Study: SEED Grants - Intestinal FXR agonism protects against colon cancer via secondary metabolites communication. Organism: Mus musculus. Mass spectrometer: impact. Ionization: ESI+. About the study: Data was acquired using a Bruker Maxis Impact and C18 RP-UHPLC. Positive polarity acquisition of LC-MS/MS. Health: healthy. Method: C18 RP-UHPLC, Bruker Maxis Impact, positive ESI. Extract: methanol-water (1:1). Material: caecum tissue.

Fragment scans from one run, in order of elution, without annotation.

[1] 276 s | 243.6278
Major (>25%): [197.1174 / 183.1016 / 182.0954]
Minor (<25%): [198.1223 / 196.1110 / 184.1081 / 181.0880 / 172.0389 / 99.0618 / 91.0478]

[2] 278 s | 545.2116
Major (>25%): [545.2059 / 528.2015 / 527.1965 / 509.1836 / 447.2407 / 429.2297 / 411.2213]
Minor (<25%): [491.1763 / 465.2523 / 393.2116]

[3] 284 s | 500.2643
Major (>25%): [211.1333 / 197.1177]
Minor (<25%): [500.2640 / 212.1371 / 211.0971 / 210.1272 / 198.1213 / 196.1113]

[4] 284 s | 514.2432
Major (>25%): [225.1125 / 183.1021]
Minor (<25%): [226.1159 / 224.1066 / 184.0863 / 182.0957]

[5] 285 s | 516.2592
Major (>25%): [225.1125 / 183.1023]
Minor (<25%): [226.1156 / 224.1069 / 184.0868 / 182.0957 / 179.0915]

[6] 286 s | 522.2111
Major (>25%): [522.2103 / 503.3838 / 485.3718 / 211.0978]
Minor (<25%): [486.3711 / 233.1535 / 212.0965 / 189.1248 / 183.0992 / 130.0841]

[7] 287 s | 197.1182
Major (>25%): [197.1179 / 182.0945 / 155.0825]
Minor (<25%): [195.1019 / 183.0954 / 181.0847 / 166.0747 / 156.0878 / 154.0756 / 153.0670]

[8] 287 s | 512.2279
Major (>25%): [225.1127 / 183.1011]
Minor (<25%): [457.3060 / 439.2943 / 413.2644 / 226.1167 / 224.1064 / 211.1340 / 184.0874 / 182.0940]

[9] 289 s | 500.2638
Major (>25%): [211.1332]
Minor (<25%): [500.2635 / 212.1366 / 211.0971 / 210.1269 / 197.1176 / 196.1113]

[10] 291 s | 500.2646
Major (>25%): [211.1335]
Minor (<25%): [500.2640 / 212.1373 / 211.0980 / 210.1277 / 198.1214 / 197.1176 / 196.1114]

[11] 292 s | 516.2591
Major (>25%): [225.1130 / 183.1024]
Minor (<25%): [227.1163 / 226.1162 / 224.1059 / 184.0870 / 182.0966]

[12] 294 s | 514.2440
Major (>25%): [225.1127 / 183.1031]
Minor (<25%): [226.1157 / 224.1071 / 184.0864 / 182.0958]

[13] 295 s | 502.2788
Major (>25%): [502.2794 / 211.1337 / 211.0976 / 197.1184]
Minor (<25%): [212.1369 / 212.1012 / 210.1270 / 198.1216 / 196.1107 / 183.1010]

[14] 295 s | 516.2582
Major (>25%): [225.1130 / 183.1020]
Minor (<25%): [227.1201 / 226.1160 / 224.1071 / 184.0861 / 182.0971 / 179.0934]

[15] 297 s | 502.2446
Major (>25%): [211.0969]
Minor (<25%): [212.1009 / 211.1329 / 210.0915 / 197.1180 / 184.0869 / 183.1022]

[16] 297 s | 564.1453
Major (>25%): [564.1445 / 505.1317]
Minor (<25%): [562.1529 / 561.3341 / 507.1377 / 506.1331 / 503.1348 / 211.0950 / 135.1165 / 105.0674]

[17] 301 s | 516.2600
Major (>25%): [225.1130 / 183.1021]
Minor (<25%): [227.1191 / 226.1166 / 224.1069 / 184.1020 / 184.0863 / 182.0961]

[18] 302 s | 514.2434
Major (>25%): [225.1124 / 183.1021]
Minor (<25%): [226.1158 / 224.1071 / 184.0865 / 182.0953]

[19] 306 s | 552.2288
Major (>25%): [277.0741 / 196.1102 / 195.1017]
Minor (<25%): [498.3333 / 279.0707 / 278.0768 / 276.0655 / 197.1129 / 194.0996 / 179.0916]

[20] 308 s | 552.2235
Major (>25%): [277.0747 / 196.1091 / 195.1008]
Minor (<25%): [279.0709 / 278.0765 / 276.0707 / 213.1139 / 197.1128 / 194.0955 / 183.1028]

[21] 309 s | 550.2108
Major (>25%): [277.0739 / 196.1097 / 195.1035]
Minor (<25%): [548.3622 / 279.0735 / 278.0762 / 276.0682 / 197.1145 / 183.1036 / 159.0609]

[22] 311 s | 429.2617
Major (>25%): [429.2568]
Minor (<25%): [390.2700 / 355.2651 / 196.1119 / 187.1539 / 183.1204 / 179.1059 / 162.1376 / 147.1157 / 91.0533]

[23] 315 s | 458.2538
Major (>25%): [183.1021]
Minor (<25%): [184.1058 / 182.0958 / 179.0915]

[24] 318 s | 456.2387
Major (>25%): [183.1023]
Minor (<25%): [184.1057 / 182.0963]

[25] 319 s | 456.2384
Major (>25%): [183.1025]
Minor (<25%): [184.1058 / 182.0962]

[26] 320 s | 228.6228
Major (>25%): [183.1017 / 166.0756]
Minor (<25%): [199.0752 / 184.1058 / 182.0939 / 181.0833 / 174.0518 / 162.0507 / 146.0576 / 128.0508]

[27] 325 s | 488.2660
Major (>25%): [213.1129]
Minor (<25%): [276.1598 / 274.1440 / 214.1165 / 212.1065 / 198.0897 / 185.1175 / 149.0792 / 148.0761 / 146.0600]

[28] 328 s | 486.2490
Major (>25%): [213.1125]
Minor (<25%): [274.1423 / 256.1339 / 214.1167 / 212.1064 / 198.0891 / 197.1179 / 185.1186 / 159.1178 / 146.0596]

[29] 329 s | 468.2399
Major (>25%): [197.1183]
Minor (<25%): [468.2402 / 198.1213 / 196.1109 / 183.1034 / 182.0948 / 109.0634]

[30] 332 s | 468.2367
Major (>25%): [197.1175]
Minor (<25%): [431.2469 / 199.1474 / 198.1216 / 196.1104 / 187.1491 / 183.1025 / 171.1185 / 145.0990 / 119.0834]

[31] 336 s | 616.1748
Major (>25%): [616.1752 / 557.1631]
Minor (<25%): [614.1802 / 559.1624 / 558.1661 / 550.3760 / 540.0818 / 523.2910 / 498.1546 / 140.0682]

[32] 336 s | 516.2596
Major (>25%): [241.1079 / 199.0971]
Minor (<25%): [243.1128 / 242.1115 / 240.1010 / 200.0982 / 198.1188 / 198.0910 / 197.1186 / 196.1128]

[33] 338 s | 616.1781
Major (>25%): [616.1760 / 557.1635]
Minor (<25%): [614.1800 / 601.2718 / 558.1688 / 398.8406 / 241.1065 / 197.1152 / 147.1186 / 140.0677]

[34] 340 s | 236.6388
Major (>25%): [183.1032 / 182.0937]
Minor (<25%): [190.1563 / 184.1067 / 181.0897 / 168.0771 / 134.1007 / 124.0702 / 121.0950 / 120.0800]

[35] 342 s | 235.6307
Major (>25%): [197.1184 / 184.1042 / 183.1023 / 182.0955]
Minor (<25%): [198.1234 / 196.1091 / 169.0881 / 166.0756 / 165.0683 / 163.0639]

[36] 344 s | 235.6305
Major (>25%): [197.1176 / 183.1025]
Minor (<25%): [198.1188 / 196.1108 / 184.1062 / 182.0962 / 181.0852 / 166.0760 / 163.0651 / 106.0642]

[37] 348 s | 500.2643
Major (>25%): [225.1127 / 183.1029]
Minor (<25%): [227.1197 / 226.1170 / 224.1071 / 184.0884 / 182.0952]

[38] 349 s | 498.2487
Major (>25%): [225.1128 / 183.1026]
Minor (<25%): [226.1159 / 224.1075 / 184.0865 / 182.0957]

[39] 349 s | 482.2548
Major (>25%): [482.2542 / 211.1334 / 211.0980 / 197.1180]
Minor (<25%): [467.2310 / 212.1379 / 210.1261 / 198.1203 / 196.1113 / 183.1000]

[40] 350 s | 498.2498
Major (>25%): [225.1123 / 183.1021]
Minor (<25%): [226.1161 / 224.1066 / 184.1064 / 184.0853 / 182.0941]

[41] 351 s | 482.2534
Major (>25%): [482.2526 / 212.1357 / 211.1332 / 197.1178]
Minor (<25%): [467.2321 / 466.2110 / 210.1289 / 198.1228 / 196.1099 / 149.0942]

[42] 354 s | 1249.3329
Major (>25%): [187.1065]
Minor (<25%): [703.3400 / 649.3135 / 485.2355 / 317.1538 / 316.1538 / 299.1447 / 298.1379 / 209.0932 / 120.0815]

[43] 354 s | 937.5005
Major (>25%): [187.1075]
Minor (<25%): [485.2317 / 316.1432 / 300.1556 / 299.1708 / 240.1391 / 240.0984 / 228.1348 / 209.0892 / 188.1138]

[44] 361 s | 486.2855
Major (>25%): [484.2693 / 211.1335 / 197.1180]
Minor (<25%): [486.2838 / 469.2436 / 213.1437 / 212.1367 / 210.1256 / 198.1216 / 196.1110]

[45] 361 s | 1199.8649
Major (>25%): [415.2807]
Minor (<25%): [808.5836 / 807.5701 / 439.3530 / 434.2954 / 433.2908 / 417.2866 / 416.2852 / 413.2643 / 171.1105]

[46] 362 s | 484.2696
Major (>25%): [484.2694 / 211.1335 / 197.1179]
Minor (<25%): [469.2461 / 212.1374 / 210.1270 / 198.1213 / 196.1118]

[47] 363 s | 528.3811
Major (>25%): [211.1320 / 197.1177]
Minor (<25%): [485.2723 / 484.2733 / 259.1068 / 212.1412 / 195.1098 / 147.1142 / 142.0247 / 135.1182]

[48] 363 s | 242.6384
Major (>25%): [197.1177]
Minor (<25%): [212.1393 / 211.1333 / 210.1257 / 198.1214 / 196.1113 / 183.1017 / 182.0951 / 163.0619 / 155.0852]

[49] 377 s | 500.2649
Major (>25%): [213.1133]
Minor (<25%): [288.1619 / 214.1173 / 212.1052 / 198.0874 / 197.1219 / 192.0885 / 185.1179 / 184.1077 / 146.0600]

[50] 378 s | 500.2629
Major (>25%): [213.1113]
Minor (<25%): [497.3656 / 288.1560 / 256.1327 / 214.1168 / 212.1075 / 198.0929 / 184.0853 / 178.0843 / 146.0603]

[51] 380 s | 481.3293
Major (>25%): [481.3282]
Minor (<25%): [479.3959 / 463.3150 / 211.1285 / 197.1190 / 193.1227 / 183.1024 / 169.0585 / 165.0695 / 149.0956]

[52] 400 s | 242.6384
Major (>25%): [197.1167 / 183.1025]
Minor (<25%): [198.1238 / 184.1052 / 182.0914 / 180.0844 / 166.0739 / 155.0893 / 146.0609 / 83.0866]

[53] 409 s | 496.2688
Major (>25%): [496.2682 / 211.1340 / 197.1195]
Minor (<25%): [464.2408 / 298.2258 / 217.1894 / 212.1388 / 210.1258 / 196.1125 / 100.0403]

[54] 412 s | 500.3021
Major (>25%): [198.1194 / 197.1182]
Minor (<25%): [469.2976 / 278.0670 / 219.1737 / 211.1324 / 207.1188 / 196.1085 / 140.9987 / 107.0855]

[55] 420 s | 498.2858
Major (>25%): [197.1178]
Minor (<25%): [225.1486 / 211.1322 / 199.1243 / 198.1202 / 196.1116 / 182.0920]

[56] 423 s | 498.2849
Major (>25%): [498.2849 / 211.1333 / 197.1177]
Minor (<25%): [483.2616 / 212.1367 / 210.1271 / 198.1212 / 196.1116]

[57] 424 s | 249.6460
Major (>25%): [197.1174]
Minor (<25%): [212.1409 / 211.1335 / 198.1216 / 196.1111 / 183.1018 / 182.0941 / 177.0764 / 146.0582]

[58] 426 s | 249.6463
Major (>25%): [197.1181]
Minor (<25%): [212.1391 / 211.1333 / 210.1259 / 198.1219 / 196.1110 / 183.1048 / 182.0958 / 177.0773 / 146.0589]

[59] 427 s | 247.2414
Major (>25%): [197.1181]
Minor (<25%): [212.1389 / 211.1346 / 198.1228 / 196.1112 / 183.1035 / 182.0950 / 177.0778 / 155.0838 / 146.0604]

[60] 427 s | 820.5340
Major (>25%): [521.2703 / 520.2677]
Minor (<25%): [522.2778 / 519.2640 / 499.2902 / 498.2839 / 212.1349 / 211.1351]

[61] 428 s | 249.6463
Major (>25%): [197.1175]
Minor (<25%): [212.1403 / 211.1341 / 198.1212 / 196.1101 / 195.1029 / 183.1049 / 182.0953 / 177.0791 / 146.0590]

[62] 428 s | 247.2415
Major (>25%): [197.1180]
Minor (<25%): [211.1328 / 210.1256 / 198.1210 / 196.1116 / 195.1037 / 183.1048 / 182.0964 / 177.0767 / 146.0579]

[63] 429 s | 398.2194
Major (>25%): [356.1963 / 355.1881 / 339.2175 / 335.1648 / 217.0549 / 189.0050 / 185.0090 / 174.9898 / 170.9947 / 131.0010]

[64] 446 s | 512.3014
Major (>25%): [512.3007 / 211.1336 / 197.1182]
Minor (<25%): [239.1647 / 212.1369 / 210.1268 / 198.1218 / 196.1113]

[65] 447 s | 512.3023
Major (>25%): [512.3024 / 211.1340 / 197.1182]
Minor (<25%): [239.1634 / 212.1380 / 210.1269 / 198.1208 / 196.1115]

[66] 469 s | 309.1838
Major (>25%): [265.1332 / 211.1353 / 197.1189 / 196.1132]
Minor (<25%): [296.1479 / 250.1144 / 249.1040 / 212.1391 / 210.1254 / 198.1190]

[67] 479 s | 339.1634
Major (>25%): [337.2044 / 191.0022 / 189.0061 / 185.0100 / 174.9899 / 170.9980 / 167.0423 / 167.0046 / 140.9845 / 130.9986]

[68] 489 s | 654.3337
Major (>25%): [637.3043 / 582.2455 / 581.2430 / 525.1791]
Minor (<25%): [639.3148 / 638.3065 / 526.1819 / 469.1175 / 393.0862 / 337.0230]

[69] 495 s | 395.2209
Major (>25%): [203.0200 / 189.0058 / 185.0099 / 177.0062 / 174.9907 / 173.0098 / 170.9958 / 158.9962 / 153.0236 / 142.9997]

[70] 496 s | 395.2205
Major (>25%): [191.0199 / 191.0006 / 189.0062 / 176.9898 / 174.9899 / 173.0130 / 170.9955 / 158.9959 / 157.0168 / 148.9623]

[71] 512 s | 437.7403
Major (>25%): [235.0974 / 211.1344]
Minor (<25%): [380.1501 / 237.1110 / 236.1001 / 234.0902 / 212.1377 / 210.1257 / 207.1014 / 197.1167]

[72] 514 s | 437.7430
Major (>25%): [235.0996 / 211.1343]
Minor (<25%): [380.1438 / 332.7237 / 259.0040 / 236.0976 / 234.0969 / 210.1290 / 196.1140 / 190.9802]

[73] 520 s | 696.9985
Major (>25%): [679.4846 / 563.3678 / 448.3021 / 447.2978 / 389.2526 / 233.1732]
Minor (<25%): [446.7164 / 325.0828 / 157.1217 / 108.0851]

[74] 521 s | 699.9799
Major (>25%): [699.9760]
Minor (<25%): [679.4651 / 595.5717 / 447.2935 / 384.7106 / 371.2415 / 313.1931 / 307.2312 / 157.1213 / 117.1003]

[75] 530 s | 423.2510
Major (>25%): [203.0203 / 190.9986 / 189.0063 / 187.0055 / 185.0096 / 177.0054 / 176.9860 / 174.9893 / 173.0097 / 167.0364]

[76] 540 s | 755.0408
Major (>25%): [737.4982 / 679.4578 / 621.4200 / 563.3793 / 505.3266 / 447.2903 / 389.2565 / 233.1727 / 175.1316 / 115.0755]

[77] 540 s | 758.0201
Major (>25%): [758.0176]
Minor (<25%): [621.4061 / 563.3600 / 506.3347 / 482.7768 / 448.2990 / 389.2474 / 331.2087 / 254.0468 / 175.1309]

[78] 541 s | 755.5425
Major (>25%): [737.4966 / 679.4699 / 621.4131 / 563.3795 / 505.3289 / 447.2919 / 390.2636 / 389.2495 / 329.1964 / 115.0774]

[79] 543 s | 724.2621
Major (>25%): [685.2288 / 684.2371 / 683.2341]
Minor (<25%): [686.2299 / 667.1974 / 101.0737]

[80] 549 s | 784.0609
Major (>25%): [737.5029 / 679.4608 / 621.4227 / 563.3826 / 506.3402 / 505.3434 / 447.2925 / 389.2489 / 157.1201 / 99.0797]

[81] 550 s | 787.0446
Major (>25%): [787.0416]
Minor (<25%): [737.4990 / 679.4675 / 621.4186 / 563.3720 / 505.3466 / 447.2905 / 371.2455 / 331.2126 / 117.0925]

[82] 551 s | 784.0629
Major (>25%): [738.5027 / 737.5026 / 621.4218 / 564.3784 / 563.3768 / 505.3426 / 447.2998 / 389.2481 / 175.1333 / 157.1210]

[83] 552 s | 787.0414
Major (>25%): [787.0419]
Minor (<25%): [679.4576 / 621.4146 / 563.3673 / 505.3332 / 447.2952 / 389.2489 / 313.2006 / 243.1010 / 115.0789]

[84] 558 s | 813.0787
Major (>25%): [679.4595 / 621.4133 / 505.3270 / 447.2911 / 389.2490 / 233.1755 / 184.0742 / 175.1299 / 117.0865 / 115.0758]

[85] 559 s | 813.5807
Major (>25%): [737.4995 / 679.4638 / 622.4179 / 621.4192 / 563.3796 / 505.3315 / 447.2911 / 389.2516 / 233.1743 / 184.0709]

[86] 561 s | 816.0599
Major (>25%): [816.0591]
Minor (<25%): [679.4584 / 621.4200 / 564.3863 / 563.3729 / 505.3338 / 447.3001 / 389.2579 / 331.2115 / 184.0759]

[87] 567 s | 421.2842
Major (>25%): [321.1617 / 251.0821]
Minor (<25%): [421.2839 / 350.2039 / 322.1603 / 309.1619 / 308.1533 / 261.0872 / 252.0876 / 236.0727]

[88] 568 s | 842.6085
Major (>25%): [795.5331 / 737.5071 / 679.4592 / 621.4157 / 563.3708 / 505.3313 / 447.2895 / 233.1740 / 175.1347 / 117.0926]

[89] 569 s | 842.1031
Major (>25%): [679.4650 / 621.4171 / 563.3784 / 505.3349 / 447.2923 / 331.2062 / 233.1703 / 186.1220 / 175.1353 / 117.0899]

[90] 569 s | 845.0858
Major (>25%): [845.0847]
Minor (<25%): [737.5026 / 679.4705 / 622.4210 / 621.4196 / 563.3768 / 505.3344 / 447.2971 / 389.2527 / 233.1780]

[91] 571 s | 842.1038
Major (>25%): [795.5468 / 738.5026 / 737.5079 / 679.4563 / 622.4283 / 621.4239 / 505.3327 / 447.2878 / 389.2516 / 175.1333]

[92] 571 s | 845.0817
Major (>25%): [845.0829]
Minor (<25%): [680.4700 / 621.4247 / 563.3771 / 507.3334 / 505.3388 / 447.2901 / 389.2528 / 233.1769 / 175.1341]

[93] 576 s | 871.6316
Major (>25%): [737.5045 / 679.4594 / 621.4221 / 563.3772 / 505.3308 / 447.2945 / 389.2565 / 233.1714 / 186.1250 / 117.0896]

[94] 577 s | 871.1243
Major (>25%): [853.5911 / 679.4568 / 621.4257 / 563.3778 / 505.3331 / 447.2905 / 291.2193 / 233.1765 / 175.1354 / 117.0905]

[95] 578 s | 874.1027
Major (>25%): [874.1026]
Minor (<25%): [795.5461 / 737.5063 / 679.4628 / 621.4191 / 563.3794 / 505.3350 / 447.2918 / 389.2520 / 175.1333]

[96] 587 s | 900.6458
Major (>25%): [795.5511 / 737.5015 / 679.4602 / 621.4135 / 563.3798 / 505.3328 / 447.2911 / 389.2509 / 291.2159 / 175.1344]

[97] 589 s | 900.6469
Major (>25%): [795.5435 / 737.4982 / 679.4622 / 622.4171 / 621.4202 / 563.3776 / 505.3347 / 233.1745 / 175.1325 / 117.0921]

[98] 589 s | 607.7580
Major (>25%): [563.3813 / 505.3359 / 467.3180 / 448.3000 / 447.2934 / 429.2854 / 390.2564 / 389.2502 / 313.1965 / 175.1317]

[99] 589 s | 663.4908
Major (>25%): [663.4957]
Minor (<25%): [645.4777 / 642.2650 / 576.4625 / 558.4472 / 421.2664 / 284.8101 / 282.8251 / 214.9634 / 190.9034]

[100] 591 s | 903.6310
Major (>25%): [903.6313 / 795.5539 / 738.5067 / 737.5093 / 563.3748]
Minor (<25%): [853.5835 / 680.4698 / 679.4596 / 505.3328 / 389.2517]
